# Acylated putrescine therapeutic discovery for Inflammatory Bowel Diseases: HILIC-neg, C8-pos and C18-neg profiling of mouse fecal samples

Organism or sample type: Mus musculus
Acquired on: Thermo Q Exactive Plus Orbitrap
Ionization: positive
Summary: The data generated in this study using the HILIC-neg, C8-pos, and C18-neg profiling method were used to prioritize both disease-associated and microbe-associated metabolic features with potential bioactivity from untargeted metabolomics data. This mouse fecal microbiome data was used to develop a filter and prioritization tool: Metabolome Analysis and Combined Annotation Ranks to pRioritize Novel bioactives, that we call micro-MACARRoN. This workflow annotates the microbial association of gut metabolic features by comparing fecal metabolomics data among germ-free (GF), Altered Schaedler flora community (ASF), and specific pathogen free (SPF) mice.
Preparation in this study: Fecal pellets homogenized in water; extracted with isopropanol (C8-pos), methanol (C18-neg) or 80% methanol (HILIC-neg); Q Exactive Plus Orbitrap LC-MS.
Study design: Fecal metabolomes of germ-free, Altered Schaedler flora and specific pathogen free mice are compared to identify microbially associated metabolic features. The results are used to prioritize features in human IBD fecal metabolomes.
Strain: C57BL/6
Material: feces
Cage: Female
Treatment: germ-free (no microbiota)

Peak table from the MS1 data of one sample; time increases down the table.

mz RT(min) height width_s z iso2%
636.556 9.72 1.4e6 1 1 -
706.631 9.72 9.1e5 3 1 11
610.540 9.72 6.6e5 1 1 -
634.540 9.72 6.4e5 1 1 -
612.555 9.72 5.9e5 1 1 -
639.575 9.72 5.5e5 1 - -
684.650 9.73 1.3e6 4 1 12
502.316 9.73 8.2e5 2 1 -
860.718 9.73 5.2e5 5 - -
536.437 9.73 3.4e5 4 1 -
567.456 9.74 5.0e5 4 1 -
861.722 9.74 3.1e5 5 1 -
341.304 9.75 1.3e6 4 1 -
813.567 9.75 7.1e5 4 1 22
623.560 9.75 5.6e5 3 1 11
605.549 9.75 1.6e6 4 1 -
339.289 9.75 1.1e6 4 1 -
664.624 9.78 4.1e5 4 1 -
694.598 9.78 8.9e5 4 1 14
701.511 9.78 3.4e5 4 1 18
686.605 9.78 3.4e5 4 1 -
626.590 9.80 1.0e6 4 1 -
670.612 9.80 3.0e5 5 1 -
859.642 9.81 4.0e5 4 1 20
629.548 9.82 6.8e5 4 1 -
636.556 9.83 4.1e5 1 - -
775.563 9.84 6.8e5 3 1 18
784.623 9.84 5.1e5 3 1 20
770.608 9.84 3.9e5 3 1 18
680.618 9.84 6.1e5 6 1 -
801.684 9.84 5.0e5 4 1 18
687.532 9.85 6.4e5 6 1 17
624.627 9.85 3.6e5 6 1 -
950.930 9.86 3.8e5 4 3 -
575.480 9.86 4.2e5 3 1 -
719.595 9.86 3.5e5 4 1 -
570.524 9.87 6.3e5 3 1 -
714.639 9.88 4.4e5 3 1 28
502.316 9.89 6.4e5 2 - -
636.556 9.89 5.1e5 2 - -
485.289 9.89 4.1e5 2 - -
634.541 9.89 3.9e5 2 - -
610.540 9.89 3.5e5 1 - -
644.595 9.89 8.2e5 4 1 -
711.553 9.89 1.5e6 4 1 12
690.637 9.90 1.5e6 4 1 13
720.613 9.90 4.2e5 3 1 25
875.737 9.90 4.6e5 4 - -
502.316 9.91 4.0e5 1 - -
896.716 9.91 9.4e5 4 1 16
847.642 9.91 6.3e5 3 1 16
874.734 9.92 8.0e5 4 - -
465.466 9.93 3.2e5 4 - -
698.665 9.93 3.1e5 4 1 15
656.582 9.95 1.7e6 4 1 10
661.537 9.95 6.7e5 4 1 -
830.686 9.95 4.4e5 4 1 17
659.558 9.95 4.0e5 4 1 -
694.598 9.95 3.8e5 4 1 13
654.603 9.95 3.6e5 4 1 -
502.316 9.95 3.5e5 1 - -
638.572 9.95 3.0e5 1 - -
685.413 9.96 1.1e6 4 1 14
669.440 9.96 9.1e5 4 1 11
666.639 9.96 7.9e5 4 1 -
697.574 9.96 7.9e5 4 1 14
692.618 9.96 7.6e5 4 1 11
688.621 9.96 7.3e5 3 1 -
835.642 9.96 7.1e5 4 1 20
636.556 9.96 3.7e5 1 1 -
680.654 9.97 3.1e5 4 1 -
732.613 9.97 4.1e5 4 1 19
656.618 9.99 1.5e6 5 1 12
663.532 9.99 1.1e6 5 1 -
652.659 9.99 6.4e5 4 1 -
933.714 10.01 3.0e5 5 1 -
540.468 10.02 4.6e5 4 - -
571.487 10.02 3.8e5 4 1 18
341.304 10.02 8.8e5 6 1 -
636.556 10.03 1.0e6 1 1 -
638.572 10.03 8.5e5 1 1 24
815.699 10.03 8.5e5 4 1 -
634.540 10.03 7.0e5 1 1 -
610.540 10.03 6.7e5 1 1 -
502.316 10.03 6.5e5 2 1 -
612.555 10.03 4.0e5 1 - -
485.289 10.03 3.6e5 2 - -
541.475 10.03 3.4e5 5 1 -
490.425 10.03 3.0e5 1 - -
823.642 10.05 1.8e6 4 1 17
818.686 10.05 1.4e6 4 1 16
688.557 10.05 5.6e5 4 1 -
696.613 10.05 4.4e5 4 - -
828.650 10.05 3.9e5 6 1 19
720.613 10.05 3.0e5 4 1 -
687.553 10.06 1.3e6 4 - -
638.643 10.06 3.3e5 5 - -
609.582 10.06 4.1e5 4 - -
636.557 10.07 3.9e5 1 - -
856.702 10.08 1.4e6 4 1 -
631.564 10.08 6.6e5 6 1 -
744.593 10.08 3.4e5 3 1 14
835.642 10.08 5.2e5 4 1 20
830.688 10.08 3.4e5 3 1 30
749.548 10.08 3.2e5 3 1 -
682.670 10.09 5.1e5 4 1 12
636.629 10.09 1.2e6 3 1 -
658.611 10.09 4.7e5 3 1 -
758.222 10.09 1.1e6 4 1 55
536.438 10.10 8.2e5 4 - -
704.653 10.10 3.6e5 4 1 -
648.629 10.11 8.1e5 4 1 -
915.704 10.11 3.8e5 9 1 -
670.612 10.12 3.0e5 3 1 -
584.561 10.13 3.9e5 4 - -
673.574 10.15 1.4e6 3 1 12
668.619 10.15 1.3e6 4 1 6
620.576 10.15 8.3e5 3 1 13
672.626 10.15 3.8e5 6 1 -
538.453 10.16 3.9e5 4 - -
572.540 10.16 3.2e5 4 1 -
713.569 10.17 1.3e6 6 1 13
722.629 10.17 3.6e5 5 1 15
569.471 10.17 4.7e5 8 1 -
654.621 10.19 3.7e5 4 1 -
853.631 10.20 3.8e5 4 1 -
536.437 10.21 1.4e6 4 1 -
568.459 10.21 9.6e5 3 - -
397.383 10.21 9.2e5 4 1 -
636.557 10.21 3.8e5 1 - -
535.430 10.21 3.3e5 3 - -
634.540 10.21 3.0e5 1 - -
638.572 10.21 3.0e5 1 - -
891.705 10.22 3.5e5 5 1 -
886.750 10.22 3.2e5 5 1 -
279.232 10.22 3.6e5 7 1 -
657.579 10.22 3.5e5 4 1 -
734.629 10.23 8.0e5 4 1 12
653.662 10.23 3.0e5 6 - -
739.584 10.24 4.6e5 4 - -
712.660 10.25 3.8e5 4 1 15
699.590 10.29 1.3e6 4 1 11
694.634 10.29 1.2e6 4 1 11
543.492 10.29 1.0e6 7 1 -
684.614 10.29 7.4e5 7 - -
696.686 10.29 6.2e5 4 1 18
718.668 10.29 4.1e5 4 1 -
681.686 10.29 3.9e5 3 1 -
689.569 10.29 3.1e5 8 1 -
749.548 10.31 1.0e6 4 1 18
727.564 10.31 4.7e5 3 1 15
758.608 10.31 4.2e5 3 1 15
760.645 10.31 3.9e5 4 1 19
744.592 10.31 1.8e6 4 1 16
648.608 10.31 1.1e6 4 1 -
653.563 10.31 6.0e5 3 1 15
859.722 10.31 3.0e5 4 - -
834.718 10.32 4.0e5 4 1 18
912.765 10.33 1.3e6 6 1 24
863.674 10.33 7.2e5 4 1 20
858.719 10.33 4.6e5 5 - -
685.616 10.33 3.3e5 7 - -
877.727 10.33 3.1e5 6 - -
917.720 10.33 1.6e6 6 1 21
725.606 10.33 4.4e5 4 1 -
720.650 10.33 3.8e5 4 1 -
664.660 10.36 8.1e5 4 1 -
611.597 10.36 4.1e5 4 - -
634.582 10.36 3.4e5 4 - -
686.642 10.36 7.4e5 4 1 -
744.629 10.37 7.0e5 4 1 19
502.316 10.37 3.4e5 3 - -
633.579 10.37 6.4e5 4 - -
710.629 10.38 8.7e5 7 1 -
910.750 10.38 7.8e5 5 1 -
915.706 10.38 6.0e5 5 1 -
715.585 10.39 5.0e5 6 1 15
675.590 10.39 4.9e5 6 1 -
353.266 10.40 3.0e5 105 - -
502.317 10.40 7.2e5 2 1 -
636.556 10.40 5.8e5 1 - -
638.572 10.40 4.5e5 1 - -
634.541 10.40 4.2e5 2 - -
485.290 10.40 3.7e5 2 - -
610.541 10.40 3.4e5 1 - -
670.635 10.42 3.3e5 7 - -
619.602 10.44 3.3e5 5 - -
637.613 10.45 1.2e6 4 1 -
567.490 10.45 9.7e5 5 1 12
666.675 10.45 8.5e5 4 1 12
654.639 10.45 6.2e5 4 1 13
688.658 10.45 5.6e5 5 1 -
668.655 10.45 3.8e5 5 1 -
853.727 10.46 3.1e5 5 - -
576.550 10.46 1.2e6 4 1 12
828.686 10.46 4.9e5 3 - -
835.600 10.47 4.2e5 4 - -
736.644 10.48 7.8e5 6 1 16
821.635 10.48 5.0e5 4 1 -
690.582 10.48 4.7e5 4 1 14
